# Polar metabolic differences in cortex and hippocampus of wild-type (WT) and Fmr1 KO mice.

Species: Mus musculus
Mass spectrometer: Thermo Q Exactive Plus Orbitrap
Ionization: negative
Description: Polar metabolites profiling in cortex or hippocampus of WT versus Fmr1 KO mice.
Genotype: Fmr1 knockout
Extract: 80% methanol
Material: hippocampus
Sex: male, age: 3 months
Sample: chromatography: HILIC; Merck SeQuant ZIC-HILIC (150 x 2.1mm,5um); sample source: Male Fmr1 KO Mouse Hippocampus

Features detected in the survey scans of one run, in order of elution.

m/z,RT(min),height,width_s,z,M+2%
78.980,9.82,8.0e4,17,-,-
380.945,9.82,6.7e4,19,-,-
124.039,9.82,5.5e4,12,-,-
452.802,9.82,4.6e4,13,-,-
140.976,9.82,4.6e4,13,-,-
206.163,9.82,3.4e4,7,-,-
387.117,9.82,3.1e4,22,-,-
412.870,9.82,1.9e5,25,-,-
414.875,9.82,3.4e4,14,-,-
436.828,9.84,1.9e5,18,-,-
114.055,9.84,1.3e5,199,-,-
194.996,9.84,1.2e5,17,-,-
534.805,9.84,8.7e4,16,-,-
138.019,9.84,4.9e4,26,-,-
397.890,9.84,3.5e4,16,-,-
388.890,9.85,1.6e5,13,1,-
136.948,9.87,1.5e5,35,-,-
625.934,9.87,1.2e5,27,-,-
652.757,9.87,7.9e4,17,-,-
232.902,9.87,3.8e4,29,-,-
176.943,9.89,9.5e4,7,-,-
186.114,9.89,4.3e4,19,-,-
113.060,9.89,3.6e4,9,-,-
72.992,9.91,1.4e5,19,-,-
261.028,9.91,1.3e5,26,-,-
129.055,9.91,1.0e5,400,-,-
723.913,9.91,7.3e4,22,-,-
435.119,9.91,6.7e4,22,1,-
330.879,9.91,5.6e4,20,-,-
94.028,9.91,3.7e4,46,-,-
259.012,9.91,3.3e4,42,-,-
272.948,9.91,3.1e4,4,-,-
164.115,9.91,3.0e4,10,-,-
276.980,9.91,3.0e4,4,-,-
364.945,9.94,6.8e4,12,-,-
210.007,9.94,5.1e4,10,-,-
264.474,9.94,4.7e4,8,-,-
238.127,9.94,3.7e4,4,-,-
311.981,9.94,3.5e4,4,-,-
213.143,9.94,3.0e4,13,-,-
